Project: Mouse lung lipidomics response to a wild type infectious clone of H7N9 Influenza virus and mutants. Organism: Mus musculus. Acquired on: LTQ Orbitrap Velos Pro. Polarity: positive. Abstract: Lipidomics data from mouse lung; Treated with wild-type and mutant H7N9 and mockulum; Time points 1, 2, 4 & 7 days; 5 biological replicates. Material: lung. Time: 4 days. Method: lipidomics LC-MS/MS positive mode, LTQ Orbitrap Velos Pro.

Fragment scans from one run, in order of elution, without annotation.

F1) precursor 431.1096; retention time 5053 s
mass_to_charge = { 361.0238, 343.0133, 320.9178, 318.9204, 316.9239, 210.9489, 208.9518, 98.9837 };
h = { 6, 4, 8, 4, 6, 19, 42, 100 };

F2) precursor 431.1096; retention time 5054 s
mass_to_charge = { 414.3053, 413.3773, 371.2198, 357.2417, 343.0393, 342.1676, 341.0841, 321.8890, 320.8985, 320.0505, 318.9250, 307.2108, 237.0805, 210.9560, 208.9847, 125.1640, 99.0998 };
h = { 5, 16, 3, 3, 15, 2, 4, 4, 100, 4, 46, 3, 44, 7, 11, 4, 2 };

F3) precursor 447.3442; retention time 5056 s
mass_to_charge = { 307.1732, 289.0908, 288.0139, 148.9462, 141.0307, 99.0782, 85.1138 };
h = { 35, 100, 3, 6, 68, 14, 19 };

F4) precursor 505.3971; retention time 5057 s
mass_to_charge = { 499.5256, 497.0598, 489.2871, 488.4001, 487.3663, 470.2465, 469.4135, 463.3453, 462.7252, 461.4230, 460.2653, 448.4955, 447.2468, 446.2681, 445.3133, 443.1781, 432.8779, 431.3738, 424.2901, 423.0959, 417.2931, 411.4338, 409.4941, 405.3494, 404.3233, 389.3577, 375.2888, 349.2035, 347.9559, 347.2859, 343.1723, 291.2088, 281.2120, 277.1419, 239.1699, 174.0976 };
h = { 5, 14, 4, 26, 100, 8, 11, 4, 4, 6, 16, 5, 24, 6, 19, 13, 7, 16, 8, 7, 19, 5, 7, 12, 4, 4, 4, 5, 4, 7, 8, 4, 7, 4, 4, 5 };

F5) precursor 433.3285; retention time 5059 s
mass_to_charge = { 210.9487, 208.9516, 149.0224, 98.9837 };
h = { 15, 12, 38, 100 };

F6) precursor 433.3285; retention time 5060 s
mass_to_charge = { 416.3443, 415.3535, 405.1997, 375.2494, 373.2178, 345.2543, 323.9094, 322.9004, 321.9843, 320.9250, 319.0048, 307.1851, 293.1852, 289.1084, 275.1031, 210.9455, 208.9986, 167.1269, 148.9870, 141.0949, 127.0804, 99.1006 };
h = { 7, 25, 2, 3, 5, 3, 2, 39, 2, 56, 6, 25, 28, 100, 94, 6, 5, 2, 20, 60, 65, 16 };

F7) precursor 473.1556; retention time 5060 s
mass_to_charge = { 417.2162, 407.7563, 403.8665, 399.1992, 365.6724, 361.1549, 341.1546, 325.1617, 296.9400, 281.1344, 272.1812, 267.1197, 255.1178, 253.1414, 247.9322, 247.9177, 237.0813, 221.1132, 217.0137, 214.1282, 211.0929, 209.0783, 197.2209, 195.0347, 181.0817, 179.1044, 167.1521, 137.0570, 123.0412, 116.9675, 104.0781, 103.0748, 100.1118, 91.9373 };
h = { 18, 2, 2, 3, 2, 11, 4, 6, 9, 5, 2, 9, 5, 3, 2, 2, 35, 2, 2, 2, 4, 4, 2, 100, 4, 2, 3, 4, 6, 19, 4, 17, 4, 2 };

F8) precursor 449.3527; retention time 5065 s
mass_to_charge = { 449.3568, 431.4207, 431.3338, 361.2998, 228.8505, 170.1779, 150.0255, 149.0233, 135.1164, 123.1167, 123.0408, 111.9372, 109.1007, 100.1110, 95.0848, 93.9414, 93.0898 };
h = { 100, 4, 6, 5, 3, 3, 8, 9, 3, 6, 3, 2, 7, 5, 6, 3, 3 };

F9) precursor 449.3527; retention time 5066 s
mass_to_charge = { 433.1308, 432.2811, 431.3687, 430.4667, 421.3128, 415.2644, 413.3004, 405.2398, 403.3852, 393.2108, 391.3433, 389.2854, 387.3828, 375.3341, 361.2809, 349.1604, 347.1104, 337.2258, 333.3331, 317.2398, 309.2733, 308.2092, 307.2176, 291.1221, 290.1290, 289.1063, 277.3064, 150.9978, 150.0481, 149.0454, 143.0776, 142.0916, 141.1048, 123.1002, 99.0851, 85.0943 };
h = { 9, 12, 84, 4, 4, 5, 12, 5, 5, 4, 14, 33, 4, 6, 12, 3, 3, 3, 3, 3, 30, 25, 6, 100, 92, 44, 6, 5, 9, 8, 21, 64, 89, 4, 26, 29 };

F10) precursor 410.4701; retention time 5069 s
mass_to_charge = { 393.2945, 392.3045, 374.2651, 369.2527, 368.4112, 365.2808, 353.2982, 352.2959, 351.1916, 350.3230, 311.1715, 280.1763, 279.1346, 218.1563, 216.9772, 123.0327, 100.1026 };
h = { 50, 97, 7, 9, 7, 7, 6, 12, 10, 30, 5, 6, 5, 5, 100, 5, 13 };

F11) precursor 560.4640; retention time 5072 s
mass_to_charge = { 560.4714, 543.3468, 542.4225, 528.4271, 526.2968, 525.4343, 524.4340, 517.5084, 516.4312, 515.3887, 514.4822, 503.4097, 502.1614, 500.4623, 485.1727, 483.8736, 475.2381, 473.5139, 472.3393, 468.1791, 461.3852, 448.3195, 444.4218, 443.2854, 442.4600, 428.3224, 413.2110, 392.3348, 385.0312, 372.2938, 369.2084, 367.1457, 341.1072, 332.1915, 255.1775, 253.0671 };
h = { 92, 42, 100, 4, 6, 10, 11, 6, 6, 10, 5, 6, 20, 25, 5, 5, 8, 8, 6, 5, 41, 10, 5, 11, 4, 7, 6, 5, 5, 7, 6, 7, 5, 5, 5, 4 };

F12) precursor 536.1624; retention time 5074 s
mass_to_charge = { 476.8676, 417.8554, 415.0348, 359.0267, 358.8442, 355.0681, 344.9746, 341.0164, 326.9637, 320.9175, 299.0604, 281.0498, 239.0934, 225.0416, 223.0623, 221.0832, 167.0545, 149.0441, 147.0649, 100.1117 };
h = { 9, 11, 37, 15, 3, 2, 26, 8, 7, 3, 100, 80, 6, 4, 10, 11, 13, 56, 4, 5 };

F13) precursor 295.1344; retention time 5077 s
mass_to_charge = { 278.0782, 277.2110, 276.3024, 267.2608, 263.3311, 259.2228, 253.1454, 249.1440, 241.2203, 239.1892, 237.0812, 235.2050, 231.2498, 221.1866, 211.1442, 207.1749, 191.1856, 183.1493, 181.0708, 179.1539, 177.2215, 159.1246, 149.1411, 137.0668, 125.1512, 123.1415 };
h = { 5, 76, 5, 4, 4, 11, 8, 6, 2, 3, 100, 12, 2, 6, 2, 4, 2, 2, 2, 4, 4, 2, 7, 6, 3, 8 };

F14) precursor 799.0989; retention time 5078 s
mass_to_charge = { 739.5611, 710.8671, 676.2605, 615.2308, 582.4798, 429.0626, 428.0641, 403.0749, 386.2719, 344.9678, 315.3616, 314.9255, 268.8450, 216.2083, 212.0226, 209.9702, 185.0769, 184.0721, 181.0816, 146.9806, 131.0016, 123.0413, 120.9647, 100.1117 };
h = { 13, 7, 8, 7, 7, 50, 12, 7, 9, 7, 7, 14, 6, 7, 7, 6, 8, 100, 10, 22, 6, 9, 7, 15 };

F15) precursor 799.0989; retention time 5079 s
mass_to_charge = { 783.3157, 782.5907, 781.7686, 780.7939, 764.9032, 763.6233, 756.7294, 755.6255, 741.5315, 740.6187, 739.5997, 738.6724, 737.5894, 725.5352, 713.6378, 711.3167, 709.8414, 696.0457, 675.4507, 669.4764, 658.7766, 657.6648, 636.3404, 611.5145, 605.1683, 571.3428, 545.4033, 539.5167, 525.5170, 524.6196, 497.4781, 437.1662, 429.1644, 411.1331, 267.2143, 184.0149 };
h = { 7, 16, 100, 64, 8, 8, 7, 27, 13, 22, 98, 16, 8, 11, 11, 15, 6, 7, 10, 8, 9, 15, 8, 7, 23, 7, 7, 9, 9, 8, 7, 8, 9, 9, 7, 27 };

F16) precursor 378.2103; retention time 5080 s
mass_to_charge = { 361.8447, 361.1696, 360.2780, 359.3802, 350.4295, 343.1370, 336.2245, 335.2531, 333.2935, 332.2336, 331.2932, 319.1835, 318.1489, 317.1907, 307.1988, 301.2128, 291.1999, 290.2609, 283.1794, 277.2817, 264.2035, 247.9613, 223.1536, 193.1131, 191.1700, 181.1077, 165.1131, 141.1075, 137.0396, 123.0643, 115.0437, 113.0496, 111.1088, 101.1033, 99.0579, 97.0759 };
h = { 7, 54, 100, 17, 10, 26, 6, 10, 8, 6, 5, 13, 21, 7, 5, 7, 5, 10, 6, 6, 5, 8, 7, 6, 6, 6, 5, 7, 5, 9, 8, 14, 6, 8, 8, 9 };

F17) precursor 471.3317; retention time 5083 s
mass_to_charge = { 454.3498, 453.4002, 436.4644, 435.4081, 426.4410, 425.4871, 415.3141, 413.1759, 411.3557, 408.4811, 397.3210, 395.3562, 383.2824, 367.1166, 359.2759, 355.2457, 353.2737, 341.1846, 339.2130, 331.2715, 330.2513, 325.2568, 323.3769, 311.2304, 309.1602, 297.1597, 283.2056, 281.2004, 271.2712, 267.2094, 265.1938, 251.2727, 237.1754, 235.0645, 209.1880, 181.1534 };
h = { 34, 100, 7, 10, 8, 7, 9, 43, 38, 8, 24, 7, 12, 7, 8, 7, 8, 22, 16, 13, 7, 9, 13, 7, 14, 10, 14, 17, 38, 11, 7, 16, 9, 9, 19, 7 };

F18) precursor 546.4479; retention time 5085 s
mass_to_charge = { 529.4559, 528.5006, 527.8256, 518.2930, 511.3959, 490.4446, 488.3363, 486.2855, 458.3657, 447.3281 };
h = { 26, 9, 4, 2, 2, 3, 3, 4, 3, 100 };

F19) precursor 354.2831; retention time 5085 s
mass_to_charge = { 337.2490, 336.3941, 175.0604, 103.0562 };
h = { 31, 7, 72, 100 };

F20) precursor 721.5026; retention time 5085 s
mass_to_charge = { 661.8466, 613.1644, 549.8330, 266.1781, 204.1095, 185.0759, 184.0721, 152.9296, 140.8396, 137.0567 };
h = { 2, 3, 2, 2, 3, 13, 100, 2, 3, 4 };

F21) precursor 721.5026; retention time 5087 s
mass_to_charge = { 712.5024, 704.5704, 703.5219, 687.6609, 675.6310, 665.6248, 664.5774, 663.6146, 662.8069, 661.6350, 647.5321, 643.6906, 633.4143, 623.6860, 607.5172, 601.5918, 597.5955, 591.4079, 575.7917, 533.3383, 527.3865, 515.4966, 511.4069, 507.4810, 505.3775, 487.4557, 485.3877, 483.5677, 477.4104, 469.3849, 464.4150, 461.5039, 451.3448, 437.3230, 185.1586, 184.1423 };
h = { 8, 11, 100, 7, 9, 7, 7, 19, 12, 55, 22, 9, 11, 16, 7, 7, 14, 9, 9, 15, 8, 7, 9, 7, 7, 8, 9, 9, 9, 9, 7, 10, 7, 8, 11, 47 };

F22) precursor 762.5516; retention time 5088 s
mass_to_charge = { 551.3248, 495.2629, 439.1993, 185.0761, 184.0721, 124.9991, 100.1116 };
h = { 9, 15, 2, 3, 100, 5, 63 };

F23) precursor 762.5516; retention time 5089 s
mass_to_charge = { 745.7493, 744.7675, 744.0035, 702.5187, 664.1343, 663.4783, 621.6556, 607.4398, 577.6913, 184.9960, 184.0506 };
h = { 4, 6, 3, 3, 8, 100, 2, 9, 3, 2, 30 };

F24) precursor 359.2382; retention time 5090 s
mass_to_charge = { 342.1956, 341.1657, 325.1674, 323.1284, 317.1455, 315.1805, 314.1750, 311.2925, 301.0430, 299.1489, 285.1471, 277.1573, 274.9835, 271.1854, 268.9778, 261.2454, 256.7626, 255.1277, 247.1499, 246.3105, 241.0775, 237.0910, 229.1572, 227.1284, 225.1369, 219.2253, 217.1234, 211.0909, 205.2495, 197.0605, 177.0444, 163.1389, 137.0527, 123.0489, 110.9950, 109.1016 };
h = { 46, 100, 7, 8, 16, 13, 21, 9, 16, 37, 29, 6, 6, 26, 6, 8, 6, 10, 15, 6, 5, 12, 5, 9, 7, 5, 6, 23, 5, 9, 6, 7, 9, 10, 7, 5 };

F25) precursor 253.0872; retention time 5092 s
mass_to_charge = { 235.2022, 235.1663, 217.1568, 211.0295, 195.0998, 195.0345, 179.0665, 168.9830, 150.9724, 149.1319, 132.9621, 126.9364, 123.0801, 116.9674, 109.1006, 108.9260, 100.1117 };
h = { 2, 4, 3, 23, 3, 8, 4, 100, 5, 2, 16, 11, 3, 6, 2, 42, 4 };

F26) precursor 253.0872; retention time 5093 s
mass_to_charge = { 236.1026, 235.0933, 225.1950, 217.1992, 210.9375, 207.1736, 197.1279, 194.9700, 193.0733, 189.1537, 179.0619, 177.0107, 168.8985, 151.0409, 123.0621, 111.1488 };
h = { 4, 50, 2, 11, 100, 6, 4, 22, 16, 2, 5, 4, 8, 2, 5, 3 };

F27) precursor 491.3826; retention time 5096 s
mass_to_charge = { 482.9240, 475.2137, 474.3008, 473.3896, 472.5412, 463.4382, 455.3388, 450.0306, 446.4693, 445.4184, 436.3056, 435.3689, 433.3626, 432.2596, 431.3255, 429.3091, 427.4812, 419.3425, 417.3091, 403.2411, 392.2455, 391.3426, 389.3398, 379.0459, 377.2458, 375.2409, 361.2083, 359.0219, 347.3512, 333.2853, 329.2146, 307.2764, 293.2844, 255.1328, 221.1774, 136.9657 };
h = { 3, 4, 11, 100, 6, 4, 14, 12, 9, 9, 3, 8, 15, 6, 26, 6, 3, 6, 13, 14, 7, 6, 3, 7, 4, 3, 3, 3, 3, 5, 4, 3, 3, 4, 4, 3 };

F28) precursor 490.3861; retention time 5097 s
mass_to_charge = { 490.3931, 482.0211, 473.3251, 472.3205, 458.3276, 455.2687, 454.2783, 453.0845, 450.0080, 448.6767, 446.5103, 445.3278, 444.2049, 439.4861, 434.3948, 432.3474, 431.2451, 430.1819, 429.2963, 427.2700, 416.2488, 405.2142, 403.2794, 402.2679, 398.2516, 391.2404, 374.2372, 360.3547, 358.1765, 347.2001, 332.2572, 298.2000, 254.1747, 168.9578, 123.0383, 100.1108 };
h = { 75, 11, 59, 100, 6, 26, 12, 5, 16, 5, 13, 32, 4, 5, 6, 17, 17, 21, 5, 7, 5, 8, 5, 11, 4, 71, 5, 5, 4, 6, 4, 6, 6, 6, 6, 5 };

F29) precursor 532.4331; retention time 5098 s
mass_to_charge = { 515.4484, 514.4366, 496.4907, 490.4735, 489.4956, 488.4953, 487.4148, 486.5356, 475.3123, 474.3825, 473.4918, 472.5352, 471.8868, 458.4357, 456.4161, 455.3498, 447.2516, 445.3327, 444.4001, 433.3345, 432.3787, 416.4412, 415.4805, 403.3759, 402.6581, 400.2650, 397.2461, 384.2898, 372.3122, 371.2760, 361.2953, 275.2886, 256.1132, 183.0959, 142.1309, 123.0475 };
h = { 100, 58, 3, 5, 4, 5, 8, 4, 7, 16, 6, 10, 5, 8, 3, 4, 7, 6, 4, 44, 5, 3, 5, 8, 3, 4, 3, 4, 3, 3, 3, 3, 3, 3, 3, 4 };

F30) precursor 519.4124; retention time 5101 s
mass_to_charge = { 510.4826, 503.2285, 502.4052, 501.4323, 500.7453, 485.4285, 483.5146, 475.3834, 474.4332, 473.4266, 461.3270, 459.3303, 457.3987, 445.2528, 435.0708, 434.0190, 431.3447, 427.2681, 421.2541, 419.3468, 407.2549, 403.1713, 389.2914, 387.1726, 363.2240, 353.3270, 325.2234, 313.2109, 281.1376, 267.2180, 255.1541, 253.0592, 251.1278, 239.1966, 237.0612, 195.0880 };
h = { 4, 7, 25, 100, 15, 5, 7, 5, 5, 4, 23, 29, 12, 13, 4, 5, 11, 7, 4, 4, 4, 6, 6, 13, 4, 4, 4, 8, 5, 5, 7, 9, 4, 6, 4, 4 };

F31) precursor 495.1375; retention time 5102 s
mass_to_charge = { 439.2006, 383.1383, 327.0763, 259.0634 };
h = { 25, 13, 3, 100 };

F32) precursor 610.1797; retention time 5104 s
mass_to_charge = { 489.0556, 418.9931, 415.0344, 400.9830, 355.0678, 344.9753, 299.0601, 285.0080, 283.2618, 281.0496, 266.9979, 239.0934, 225.0418, 221.0830, 167.0544, 149.0439, 100.1117 };
h = { 2, 6, 9, 11, 100, 5, 19, 28, 11, 15, 5, 13, 3, 27, 3, 16, 2 };

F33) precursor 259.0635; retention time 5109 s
mass_to_charge = { 250.1235, 242.1284, 241.1708, 240.1206, 231.1582, 230.2643, 229.1865, 218.0833, 217.0291, 216.0427, 215.0836, 213.9631, 213.0663, 211.2333, 203.2245, 201.2033, 199.9956, 199.1241, 189.1750, 185.1979, 175.1619, 174.1133, 173.0520, 171.0548, 169.1011, 163.1898, 157.0716, 156.1288, 145.0397, 139.0821, 131.0848, 130.0262, 125.0698, 113.1404, 111.0066 };
h = { 5, 47, 100, 5, 5, 13, 5, 3, 97, 4, 9, 3, 4, 7, 5, 2, 5, 46, 6, 14, 12, 4, 3, 15, 5, 4, 12, 6, 3, 4, 4, 3, 3, 7, 3 };

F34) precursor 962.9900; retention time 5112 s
mass_to_charge = { 947.2168, 945.8900, 944.9014, 934.6421, 932.6956, 927.8778, 926.7535, 918.7522, 906.6678, 905.0201, 903.8340, 902.8163, 888.8605, 878.5483, 877.7150, 875.7509, 860.7678, 828.8926, 827.8232, 803.5143, 801.4113, 792.1260, 761.4691, 757.7299, 735.5083, 730.2854, 704.4717, 698.7843, 691.5824, 690.6203, 689.5197, 627.2758, 527.5099, 503.3359, 494.3344, 336.1347 };
h = { 8, 100, 63, 7, 8, 17, 6, 7, 6, 26, 10, 7, 10, 11, 10, 10, 6, 5, 6, 6, 7, 11, 7, 8, 5, 6, 7, 8, 5, 5, 8, 5, 6, 5, 6, 5 };

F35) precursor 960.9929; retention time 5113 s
mass_to_charge = { 943.8961, 942.8660, 928.9312, 925.9471, 925.2407, 915.9436, 902.9480, 901.3795, 900.0791, 898.3854, 887.6890, 872.8524, 871.6952, 856.7516, 842.8741, 836.7744, 830.6329, 824.8571, 789.7382, 767.2274, 757.7183, 756.6726, 742.7814, 728.6924, 722.8768, 689.6097, 688.5410, 672.1276, 669.6934, 661.4850, 653.4104, 587.5302, 532.2670, 365.4266, 311.1588, 215.0927 };
h = { 100, 51, 6, 23, 5, 5, 44, 19, 6, 4, 9, 7, 7, 5, 5, 4, 4, 5, 4, 13, 4, 30, 6, 6, 5, 7, 4, 5, 4, 5, 4, 6, 4, 5, 5, 4 };

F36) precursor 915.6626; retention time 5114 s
mass_to_charge = { 898.8263, 897.8927, 897.1033, 880.1431, 857.1682, 855.8323, 830.2327, 783.7222, 469.3596 };
h = { 4, 16, 5, 3, 3, 8, 3, 3, 100 };

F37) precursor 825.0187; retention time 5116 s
mass_to_charge = { 807.7516, 806.7010, 791.5494, 789.7291, 781.7808, 779.1882, 767.4943, 766.8253, 765.6165, 764.8661, 751.6494, 750.7451, 740.6610, 739.7644, 737.5983, 707.3063, 683.7152, 655.7516, 642.7038, 639.4952, 630.9988, 630.0111, 627.6622, 621.1276, 593.4705, 579.6639, 578.5621, 571.5359, 565.5991, 553.5458, 552.5062, 551.5268, 550.6621, 537.5100, 523.4933, 522.4736 };
h = { 20, 23, 4, 5, 3, 5, 8, 100, 56, 10, 4, 4, 6, 6, 4, 3, 7, 3, 4, 3, 92, 4, 3, 3, 3, 10, 7, 3, 11, 3, 4, 53, 4, 12, 4, 4 };

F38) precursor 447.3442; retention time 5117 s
mass_to_charge = { 431.1476, 307.1559, 289.0714, 148.9554, 141.0689, 99.1059 };
h = { 2, 30, 100, 5, 63, 15 };

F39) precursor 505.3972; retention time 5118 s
mass_to_charge = { 496.8413, 489.1996, 488.3183, 487.4074, 470.2770, 469.4484, 463.1487, 461.5116, 459.4890, 447.1632, 446.2969, 445.3464, 443.4998, 431.2617, 429.3330, 421.3379, 417.2332, 415.0655, 403.4683, 401.3463, 375.4422, 371.3533, 359.1511, 345.1369, 335.2734, 319.1772, 317.3437, 311.1465, 299.2797, 291.0319, 283.0520, 281.0174, 269.2295, 265.2315, 209.1430, 206.0578 };
h = { 3, 6, 19, 100, 4, 8, 3, 5, 5, 28, 6, 25, 4, 6, 8, 4, 11, 7, 4, 3, 4, 4, 3, 5, 4, 3, 4, 10, 5, 4, 4, 6, 3, 4, 5, 4 };

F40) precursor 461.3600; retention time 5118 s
mass_to_charge = { 398.8972, 389.4026, 389.2480, 387.1661, 340.0963, 331.1079, 329.1547, 269.1346, 255.1185, 197.0764, 181.0819, 166.1801, 149.0224, 137.0568, 123.0411, 121.0986, 100.1118, 98.0649, 97.1017 };
h = { 2, 2, 10, 4, 3, 4, 4, 4, 14, 4, 5, 2, 100, 3, 4, 3, 7, 2, 3 };
